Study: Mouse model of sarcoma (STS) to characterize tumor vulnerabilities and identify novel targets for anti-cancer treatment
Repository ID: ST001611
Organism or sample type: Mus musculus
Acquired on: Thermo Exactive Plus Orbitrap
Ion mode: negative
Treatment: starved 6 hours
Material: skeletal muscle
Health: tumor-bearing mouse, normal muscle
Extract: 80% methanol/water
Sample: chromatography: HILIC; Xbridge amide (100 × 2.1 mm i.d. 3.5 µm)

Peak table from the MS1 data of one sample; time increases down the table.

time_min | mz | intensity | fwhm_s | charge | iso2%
2.82 | 90.030 | 1.3e5 | 7 | - | -
2.82 | 626.348 | 8.0e4 | 9 | 1 | -
2.82 | 93.046 | 6.3e4 | 11 | - | -
2.82 | 263.059 | 4.3e4 | 5 | - | -
2.82 | 119.017 | 3.3e4 | 7 | - | -
2.82 | 188.045 | 3.0e4 | 7 | - | -
2.82 | 273.091 | 1.4e4 | 5 | - | -
2.84 | 599.321 | 3.5e5 | 15 | 1 | -
2.84 | 597.305 | 7.3e4 | 7 | - | -
2.84 | 450.300 | 6.5e4 | 7 | - | -
2.84 | 89.044 | 5.0e4 | 8 | - | -
2.84 | 277.156 | 3.3e4 | 7 | - | -
2.86 | 460.283 | 1.4e5 | 7 | - | -
2.86 | 115.040 | 4.9e4 | 7 | - | -
2.86 | 197.097 | 4.1e4 | 19 | - | -
2.86 | 504.309 | 3.9e4 | 8 | - | -
2.86 | 571.290 | 2.0e4 | 7 | - | -
2.88 | 199.170 | 1.5e5 | 6 | - | -
2.88 | 508.341 | 1.5e5 | 9 | 1 | -
2.88 | 89.005 | 1.5e5 | 16 | - | -
2.90 | 146.025 | 5.1e4 | 7 | - | -
2.90 | 506.324 | 4.7e4 | 5 | - | -
2.90 | 148.980 | 4.6e4 | 9 | - | -
2.90 | 544.316 | 2.5e4 | 8 | - | -
2.94 | 476.278 | 2.4e5 | 7 | - | -
2.94 | 228.000 | 2.0e5 | 14 | - | -
2.94 | 254.080 | 2.0e5 | 16 | - | -
2.94 | 610.374 | 1.6e5 | 10 | - | -
2.94 | 146.983 | 1.3e5 | 11 | - | -
2.94 | 223.039 | 9.3e4 | 23 | - | -
2.94 | 229.997 | 6.8e4 | 9 | - | -
2.94 | 568.362 | 5.9e4 | 8 | - | -
2.94 | 492.346 | 5.2e4 | 6 | - | -
2.96 | 89.010 | 1.7e5 | 22 | - | -
2.96 | 210.983 | 8.0e4 | 8 | - | -
2.98 | 241.083 | 3.2e5 | 9 | 1 | -
2.98 | 608.357 | 1.8e5 | 10 | - | -
2.98 | 314.122 | 1.2e5 | 8 | - | -
2.98 | 301.104 | 1.1e5 | 7 | - | -
2.98 | 112.023 | 8.6e4 | 7 | - | -
3.00 | 386.464 | 7.0e4 | 9 | - | -
3.00 | 115.076 | 7.0e4 | 6 | - | -
3.00 | 552.330 | 4.1e4 | 6 | - | -
3.02 | 96.555 | 3.3e5 | 12 | - | -
3.02 | 329.360 | 2.6e5 | 14 | - | -
3.02 | 331.115 | 2.3e5 | 6 | - | -
3.02 | 193.064 | 1.7e5 | 15 | - | -
3.02 | 95.976 | 1.4e5 | 16 | - | -
3.02 | 446.234 | 1.2e5 | 10 | - | -
3.02 | 314.131 | 8.4e4 | 8 | - | -
3.02 | 385.964 | 7.3e4 | 10 | 3 | -
3.02 | 784.496 | 6.8e4 | 14 | - | -
3.02 | 328.574 | 4.0e4 | 17 | - | -
3.02 | 299.106 | 3.0e4 | 14 | - | -
3.02 | 205.035 | 2.7e4 | 14 | - | -
3.03 | 476.244 | 1.6e5 | 10 | - | -
3.03 | 155.010 | 8.4e4 | 7 | - | -
3.03 | 299.088 | 5.8e4 | 15 | - | -
3.03 | 582.343 | 5.1e4 | 7 | - | -
3.03 | 432.218 | 4.2e4 | 9 | - | -
3.03 | 299.142 | 3.3e4 | 12 | - | -
3.03 | 71.070 | 2.7e4 | 29 | - | -
3.05 | 386.254 | 1.1e5 | 15 | - | -
3.05 | 269.067 | 8.6e4 | 7 | - | -
3.05 | 127.040 | 8.1e4 | 19 | - | -
3.05 | 299.097 | 7.6e4 | 10 | - | -
3.07 | 570.378 | 1.5e5 | 8 | - | -
3.07 | 327.138 | 9.2e4 | 14 | - | -
3.09 | 540.366 | 1.2e5 | 8 | - | -
3.09 | 256.236 | 2.8e4 | 12 | - | -
3.11 | 167.013 | 2.7e5 | 28 | - | -
3.11 | 104.043 | 1.7e5 | 44 | - | -
3.11 | 89.135 | 8.5e4 | 14 | - | -
3.11 | 87.045 | 8.2e4 | 7 | - | -
3.11 | 140.002 | 8.1e4 | 11 | - | -
3.11 | 133.051 | 8.1e4 | 15 | - | -
3.11 | 261.128 | 4.1e4 | 10 | - | -
3.11 | 598.409 | 3.3e4 | 7 | - | -
3.13 | 171.139 | 2.9e5 | 51 | - | -
3.13 | 180.034 | 2.1e5 | 17 | - | -
3.13 | 202.041 | 1.7e5 | 25 | - | -
3.13 | 89.012 | 1.6e5 | 24 | - | -
3.13 | 466.330 | 1.4e5 | 7 | - | -
3.13 | 307.035 | 8.1e4 | 15 | - | -
3.13 | 232.119 | 3.4e4 | 21 | - | -
3.15 | 89.017 | 3.3e5 | 12 | - | -
3.15 | 89.042 | 2.5e5 | 18 | - | -
3.15 | 112.052 | 2.5e5 | 54 | - | -
3.15 | 384.197 | 1.9e5 | 14 | 1 | -
3.15 | 89.037 | 1.8e5 | 29 | - | -
3.15 | 101.061 | 9.0e4 | 31 | - | -
3.17 | 171.028 | 1.6e5 | 37 | - | -
3.19 | 89.007 | 2.6e5 | 29 | - | -
3.19 | 89.045 | 1.6e5 | 7 | - | -
3.19 | 438.299 | 6.1e4 | 7 | - | -
3.20 | 89.036 | 2.2e5 | 11 | - | -
3.20 | 217.012 | 1.2e5 | 24 | - | -
3.20 | 89.001 | 7.9e4 | 26 | - | -
3.20 | 243.171 | 5.8e4 | 17 | - | -
3.22 | 92.032 | 1.7e5 | 29 | - | -
3.22 | 146.983 | 6.0e4 | 17 | - | -
3.24 | 130.051 | 2.0e5 | 33 | - | -
3.24 | 317.099 | 1.5e5 | 14 | - | -
3.24 | 295.067 | 5.7e4 | 10 | - | -
3.24 | 125.929 | 2.0e4 | 7 | - | -
3.26 | 212.023 | 2.7e5 | 21 | - | -
3.26 | 72.993 | 1.1e5 | 45 | - | -
3.26 | 171.066 | 7.2e4 | 9 | - | -
3.26 | 311.062 | 6.7e4 | 8 | - | -
3.28 | 410.131 | 3.1e5 | 13 | - | -
3.28 | 88.041 | 2.2e5 | 21 | - | -
3.28 | 227.067 | 1.9e5 | 14 | - | -
3.28 | 437.214 | 1.7e5 | 6 | - | -
3.28 | 146.082 | 1.5e5 | 7 | - | -
3.28 | 179.056 | 1.3e5 | 13 | - | -
3.28 | 216.088 | 1.1e5 | 13 | - | -
3.28 | 218.114 | 7.5e4 | 7 | - | -
3.28 | 144.030 | 6.9e4 | 10 | - | -
3.28 | 131.035 | 6.6e4 | 10 | - | -
3.28 | 291.057 | 3.7e4 | 14 | - | -
3.28 | 247.112 | 2.3e4 | 15 | - | -
3.30 | 220.108 | 1.3e5 | 10 | - | -
3.30 | 330.117 | 9.4e4 | 7 | - | -
3.30 | 352.089 | 9.0e4 | 6 | - | -
3.30 | 89.044 | 7.8e4 | 19 | - | -
3.30 | 219.101 | 6.1e4 | 12 | - | -
3.30 | 229.000 | 3.4e4 | 14 | - | -
3.32 | 74.025 | 9.4e4 | 7 | - | -
3.32 | 789.579 | 9.3e4 | 17 | - | -
3.32 | 328.045 | 7.2e4 | 8 | - | -
3.34 | 75.009 | 1.6e5 | 14 | - | -
3.38 | 124.988 | 2.4e5 | 19 | - | -
3.38 | 365.037 | 6.3e4 | 14 | - | -
3.38 | 866.560 | 4.4e4 | 13 | - | -
3.40 | 191.020 | 2.4e5 | 33 | - | -
3.40 | 892.575 | 2.0e5 | 14 | 1 | 21
3.40 | 347.026 | 1.7e5 | 17 | - | -
3.40 | 229.033 | 1.6e5 | 16 | - | -
3.40 | 760.496 | 8.4e4 | 24 | 1 | -
3.40 | 868.574 | 5.5e4 | 13 | 1 | -
3.42 | 146.046 | 3.1e5 | 10 | - | -
3.42 | 83.014 | 2.5e5 | 14 | - | -
3.42 | 186.046 | 1.5e5 | 21 | - | -
3.42 | 135.030 | 1.3e5 | 5 | - | -
3.42 | 112.012 | 6.8e4 | 34 | - | -
3.42 | 211.022 | 4.3e4 | 18 | - | -
3.42 | 338.073 | 3.4e4 | 20 | - | -
3.42 | 86.033 | 2.5e4 | 11 | - | -
3.44 | 95.952 | 4.1e4 | 51 | - | -
3.46 | 129.039 | 5.2e4 | 6 | - | -
3.46 | 134.895 | 4.0e4 | 11 | - | -
3.48 | 254.015 | 1.8e5 | 16 | - | -
3.48 | 155.002 | 5.4e4 | 10 | - | -
3.48 | 236.005 | 4.0e4 | 10 | - | -
3.48 | 127.004 | 2.9e4 | 15 | - | -
3.48 | 253.050 | 2.4e4 | 7 | - | -
3.50 | 862.566 | 2.9e5 | 26 | 1 | -
3.50 | 237.091 | 9.2e4 | 14 | - | -
3.50 | 285.023 | 3.9e4 | 12 | - | -
3.50 | 683.419 | 2.7e4 | 9 | - | -
3.50 | 391.065 | 1.8e4 | 12 | - | -
3.52 | 759.570 | 1.1e5 | 20 | 1 | -
3.52 | 75.009 | 1.1e5 | 5 | - | -
3.52 | 114.936 | 9.1e4 | 22 | - | -
3.52 | 187.097 | 8.4e4 | 23 | 1 | -
3.52 | 320.063 | 5.0e4 | 20 | - | -
3.52 | 289.037 | 3.7e4 | 29 | - | -
3.52 | 316.121 | 2.7e4 | 10 | - | -
3.52 | 813.551 | 2.4e4 | 17 | - | -
3.52 | 733.553 | 1.9e4 | 7 | - | -
3.52 | 201.026 | 1.8e4 | 16 | - | -
3.52 | 140.986 | 1.6e4 | 17 | - | -
3.52 | 180.041 | 1.5e4 | 9 | - | -
3.54 | 786.512 | 2.8e5 | 25 | - | -
3.54 | 135.030 | 2.8e5 | 9 | - | -
3.54 | 88.041 | 2.1e5 | 9 | - | -
3.54 | 130.023 | 1.3e5 | 37 | 1 | -
3.54 | 229.156 | 6.0e4 | 11 | - | -
3.54 | 788.517 | 4.6e4 | 16 | - | -
3.54 | 208.029 | 2.1e4 | 6 | - | -
3.54 | 836.549 | 2.0e4 | 24 | - | -
3.54 | 411.134 | 2.0e4 | 18 | - | -
3.54 | 229.001 | 1.9e4 | 20 | - | -
3.54 | 583.382 | 8.8e3 | 10 | - | -
3.56 | 89.022 | 1.6e5 | 11 | - | -
3.58 | 117.014 | 1.2e5 | 15 | - | -
3.58 | 117.016 | 1.1e5 | 6 | - | -
3.58 | 113.036 | 1.6e4 | 23 | - | -
3.60 | 212.023 | 2.6e5 | 14 | 1 | 5
3.60 | 199.038 | 1.7e5 | 22 | - | -
3.60 | 217.003 | 2.8e4 | 14 | - | -
3.60 | 304.098 | 2.5e4 | 11 | - | -
3.60 | 79.957 | 2.4e4 | 20 | - | -
3.60 | 336.130 | 2.3e4 | 6 | - | -
3.60 | 225.088 | 2.1e4 | 14 | - | -
3.60 | 300.040 | 1.8e4 | 9 | - | -
3.60 | 102.056 | 1.8e4 | 21 | - | -
3.60 | 269.028 | 1.3e4 | 17 | - | -
3.60 | 789.519 | 8.6e3 | 10 | - | -
3.62 | 75.009 | 2.7e5 | 6 | - | -
3.62 | 182.032 | 2.3e5 | 14 | - | -
3.62 | 143.108 | 1.8e5 | 20 | 1 | -
3.62 | 146.082 | 1.7e5 | 11 | - | -
3.62 | 147.066 | 1.7e5 | 16 | - | -
3.62 | 173.082 | 7.0e4 | 20 | - | -
3.62 | 328.045 | 6.9e4 | 19 | - | -
3.62 | 139.026 | 4.4e4 | 15 | - | -
3.62 | 159.030 | 3.5e4 | 21 | - | -
3.62 | 129.056 | 3.2e4 | 27 | - | -
3.62 | 247.112 | 3.2e4 | 10 | - | -
3.62 | 302.052 | 3.0e4 | 16 | - | -
3.62 | 144.067 | 2.8e4 | 9 | - | -
3.62 | 335.135 | 2.5e4 | 7 | - | -
3.62 | 350.110 | 2.3e4 | 18 | - | -
3.62 | 300.107 | 2.1e4 | 5 | - | -
3.62 | 200.020 | 1.9e4 | 10 | - | -
3.62 | 345.024 | 1.9e4 | 6 | - | -
3.62 | 233.031 | 1.9e4 | 11 | - | -
3.62 | 358.112 | 1.8e4 | 12 | - | -
3.62 | 313.018 | 1.8e4 | 11 | - | -
3.62 | 192.023 | 1.6e4 | 14 | - | -
3.62 | 265.119 | 1.6e4 | 10 | - | -
3.62 | 243.062 | 1.5e4 | 7 | - | -
3.62 | 102.028 | 1.5e4 | 21 | - | -
3.62 | 404.193 | 1.4e4 | 12 | - | -
3.62 | 288.120 | 1.4e4 | 9 | - | -
3.62 | 351.098 | 8.9e3 | 15 | - | -
3.64 | 888.580 | 3.1e5 | 24 | 1 | -
3.64 | 287.052 | 2.6e5 | 12 | 1 | -
3.64 | 83.014 | 2.6e5 | 23 | - | -
3.64 | 116.035 | 2.4e5 | 15 | 1 | -
3.64 | 93.046 | 2.3e5 | 15 | - | -
3.64 | 111.020 | 2.0e5 | 12 | - | -
3.64 | 309.113 | 1.7e5 | 16 | 1 | -
3.64 | 273.042 | 1.4e5 | 20 | 1 | -
3.64 | 217.083 | 1.3e5 | 20 | 1 | 12
3.64 | 787.515 | 1.3e5 | 22 | - | -
3.64 | 74.025 | 1.1e5 | 12 | - | -
3.64 | 305.045 | 1.1e5 | 16 | 1 | -
3.64 | 165.005 | 1.1e5 | 17 | - | -
3.64 | 221.093 | 9.9e4 | 11 | - | -
3.64 | 290.020 | 9.1e4 | 11 | - | -
3.64 | 251.104 | 7.6e4 | 15 | - | -
3.64 | 126.905 | 7.3e4 | 44 | - | -
3.64 | 322.115 | 7.2e4 | 19 | - | -
3.64 | 197.022 | 6.8e4 | 15 | - | -
3.64 | 812.549 | 5.4e4 | 14 | - | -
3.64 | 315.034 | 5.2e4 | 14 | - | -
3.64 | 163.061 | 4.9e4 | 20 | - | -
3.64 | 203.067 | 4.8e4 | 18 | - | -
3.64 | 88.004 | 4.7e4 | 12 | - | -
3.64 | 260.023 | 4.5e4 | 14 | - | -
3.64 | 99.045 | 4.1e4 | 28 | - | -
3.64 | 103.004 | 4.0e4 | 77 | - | -
3.64 | 247.014 | 3.8e4 | 16 | - | -
3.64 | 242.034 | 3.6e4 | 10 | - | -
3.64 | 189.004 | 3.4e4 | 17 | - | -
3.64 | 126.020 | 3.3e4 | 5 | - | -
3.64 | 291.036 | 3.3e4 | 10 | - | -
3.64 | 185.022 | 3.2e4 | 16 | - | -
3.64 | 115.040 | 3.0e4 | 224 | - | -
3.64 | 327.057 | 2.6e4 | 15 | - | -
3.64 | 185.013 | 2.5e4 | 10 | - | -
3.64 | 387.034 | 2.4e4 | 10 | - | -
3.64 | 171.041 | 2.3e4 | 11 | - | -
3.64 | 149.987 | 2.2e4 | 5 | - | -
3.64 | 205.035 | 2.1e4 | 11 | - | -
3.64 | 199.022 | 2.1e4 | 12 | - | -
3.64 | 148.040 | 2.0e4 | 41 | - | -
3.64 | 151.985 | 2.0e4 | 16 | - | -
3.64 | 167.021 | 1.9e4 | 10 | - | -
3.64 | 118.015 | 1.7e4 | 9 | - | -
3.64 | 215.104 | 1.5e4 | 9 | - | -
3.64 | 130.014 | 9.5e3 | 10 | - | -
3.64 | 226.991 | 9.5e3 | 9 | - | -
3.64 | 403.029 | 8.8e3 | 12 | - | -
3.64 | 160.058 | 8.7e3 | 10 | - | -
3.66 | 145.014 | 3.6e5 | 32 | - | -
3.66 | 102.020 | 2.7e5 | 12 | 1 | -
3.66 | 190.036 | 2.6e5 | 12 | - | -
3.66 | 161.046 | 1.8e5 | 21 | - | -
3.66 | 147.030 | 1.6e5 | 24 | - | -
3.66 | 113.025 | 1.3e5 | 16 | - | -
3.66 | 204.088 | 8.9e4 | 18 | - | -
3.66 | 98.025 | 7.8e4 | 30 | - | -
3.66 | 152.986 | 7.7e4 | 14 | - | -
3.66 | 317.099 | 7.5e4 | 18 | - | -
3.66 | 351.057 | 7.5e4 | 9 | 1 | -
3.66 | 280.068 | 5.6e4 | 11 | - | -
3.66 | 257.028 | 5.3e4 | 19 | - | -
3.66 | 224.023 | 4.6e4 | 11 | - | -
3.66 | 221.066 | 4.6e4 | 12 | - | -
3.66 | 278.115 | 4.4e4 | 14 | - | -
3.66 | 144.045 | 4.3e4 | 185 | - | -
3.66 | 159.066 | 4.2e4 | 19 | - | -
3.66 | 226.012 | 3.5e4 | 19 | - | -
3.66 | 215.140 | 3.5e4 | 11 | - | -
3.66 | 373.039 | 3.3e4 | 12 | - | -
3.66 | 142.051 | 3.2e4 | 16 | - | -
3.66 | 367.052 | 2.6e4 | 6 | - | -
3.66 | 375.038 | 2.4e4 | 16 | - | -
3.66 | 218.086 | 2.3e4 | 17 | - | -
3.66 | 246.109 | 2.2e4 | 15 | - | -
3.66 | 372.031 | 2.1e4 | 9 | - | -
3.66 | 158.912 | 2.1e4 | 197 | - | -
3.66 | 125.047 | 2.1e4 | 14 | - | -
3.66 | 193.036 | 2.0e4 | 10 | - | -
3.66 | 257.078 | 1.8e4 | 12 | - | -
3.66 | 132.012 | 1.8e4 | 29 | - | -
3.66 | 314.026 | 1.7e4 | 9 | - | -
3.66 | 279.036 | 1.7e4 | 6 | - | -
3.66 | 215.165 | 9.5e3 | 10 | - | -
3.66 | 160.065 | 8.5e3 | 11 | - | -
3.69 | 231.135 | 1.4e5 | 15 | 1 | -
3.69 | 173.057 | 5.2e4 | 18 | - | -
3.69 | 127.004 | 4.4e4 | 10 | - | -
3.69 | 223.076 | 4.2e4 | 15 | - | -
3.69 | 117.027 | 3.2e4 | 15 | - | -
3.69 | 116.978 | 2.8e4 | 20 | - | -
3.69 | 132.868 | 2.7e4 | 19 | - | -
3.69 | 360.072 | 2.4e4 | 15 | - | -
3.69 | 358.047 | 2.3e4 | 11 | - | -
3.69 | 144.506 | 2.3e4 | 14 | - | -
3.69 | 165.019 | 2.1e4 | 20 | - | -
3.69 | 181.012 | 1.6e4 | 17 | - | -
3.69 | 155.046 | 1.5e4 | 20 | - | -
3.69 | 136.007 | 9.3e3 | 16 | - | -
3.71 | 117.023 | 1.3e5 | 19 | - | -
3.71 | 359.043 | 8.0e4 | 13 | - | -
3.71 | 135.990 | 5.8e4 | 51 | - | -
3.71 | 747.568 | 3.2e4 | 24 | 1 | -
3.71 | 297.047 | 3.1e4 | 15 | - | -
3.71 | 199.073 | 1.9e4 | 18 | - | -
3.71 | 357.089 | 1.8e4 | 16 | - | -
3.71 | 114.020 | 1.8e4 | 20 | - | -
3.71 | 303.054 | 1.6e4 | 8 | - | -
3.71 | 283.068 | 1.6e4 | 10 | - | -
3.71 | 249.092 | 1.5e4 | 10 | - | -
3.71 | 93.035 | 1.4e4 | 125 | - | -
3.71 | 281.045 | 1.2e4 | 15 | - | -
3.71 | 252.107 | 1.2e4 | 10 | - | -
3.73 | 119.023 | 2.3e5 | 8 | 1 | -
3.73 | 114.936 | 1.1e5 | 10 | - | -
3.73 | 136.033 | 5.3e4 | 11 | - | -
3.73 | 146.018 | 2.1e4 | 19 | - | -
3.73 | 293.081 | 1.9e4 | 16 | - | -
3.73 | 138.020 | 1.9e4 | 31 | - | -
3.73 | 174.009 | 1.5e4 | 15 | - | -
3.73 | 123.020 | 1.5e4 | 185 | - | -
3.73 | 125.900 | 1.0e4 | 25 | - | -
3.75 | 94.981 | 2.9e5 | 11 | - | -
3.75 | 88.040 | 1.6e5 | 6 | - | -
3.75 | 117.016 | 1.5e5 | 10 | - | -
3.75 | 149.046 | 8.1e4 | 21 | - | -
3.75 | 131.035 | 4.5e4 | 72 | - | -
3.75 | 272.046 | 3.0e4 | 21 | - | -
3.75 | 174.999 | 3.0e4 | 18 | - | -
3.75 | 80.965 | 2.9e4 | 28 | - | -
3.75 | 83.025 | 1.9e4 | 180 | - | -
3.75 | 318.103 | 1.3e4 | 11 | - | -
3.75 | 127.040 | 1.3e4 | 16 | - | -
3.75 | 228.009 | 1.2e4 | 23 | - | -
3.77 | 838.566 | 2.2e5 | 28 | - | -
3.77 | 157.123 | 1.7e5 | 111 | - | -
3.77 | 382.275 | 5.1e4 | 9 | 1 | -
3.77 | 850.565 | 3.6e4 | 22 | 1 | -
3.77 | 117.005 | 3.5e4 | 19 | - | -
3.77 | 205.160 | 2.0e4 | 110 | - | -
3.77 | 132.030 | 1.7e4 | 14 | - | -
3.77 | 204.009 | 1.4e4 | 12 | - | -
3.77 | 210.044 | 1.4e4 | 15 | - | -
3.77 | 360.047 | 1.3e4 | 9 | - | -
3.77 | 896.570 | 1.3e4 | 11 | - | -
3.77 | 143.035 | 1.1e4 | 10 | - | -
3.77 | 135.971 | 1.1e4 | 23 | - | -
3.77 | 744.501 | 1.0e4 | 17 | - | -
3.79 | 201.124 | 3.1e5 | 14 | 1 | -
3.79 | 187.072 | 1.2e5 | 18 | - | -
3.79 | 319.048 | 3.6e4 | 15 | - | -
3.79 | 148.061 | 3.3e4 | 21 | - | -
3.79 | 235.109 | 2.4e4 | 13 | - | -
3.79 | 158.046 | 2.4e4 | 11 | - | -
3.79 | 106.041 | 2.4e4 | 127 | - | -
3.79 | 281.114 | 2.1e4 | 13 | - | -
3.79 | 160.911 | 1.9e4 | 118 | - | -
3.79 | 163.025 | 1.6e4 | 28 | - | -
3.79 | 86.025 | 1.5e4 | 39 | - | -
3.79 | 275.058 | 9.9e3 | 14 | - | -
3.81 | 225.055 | 9.5e4 | 14 | - | -
3.81 | 155.002 | 8.1e4 | 21 | - | -
3.81 | 244.094 | 4.5e4 | 14 | - | -
3.81 | 96.970 | 4.0e4 | 54 | - | -
3.81 | 146.025 | 3.6e4 | 225 | - | -
3.81 | 152.019 | 2.7e4 | 18 | - | -
3.81 | 154.017 | 2.7e4 | 13 | - | -
3.81 | 106.023 | 2.7e4 | 19 | - | -
3.81 | 117.035 | 2.2e4 | 20 | - | -
3.81 | 309.076 | 2.1e4 | 8 | - | -
3.81 | 173.540 | 2.0e4 | 11 | - | -
3.81 | 292.131 | 1.9e4 | 21 | - | -
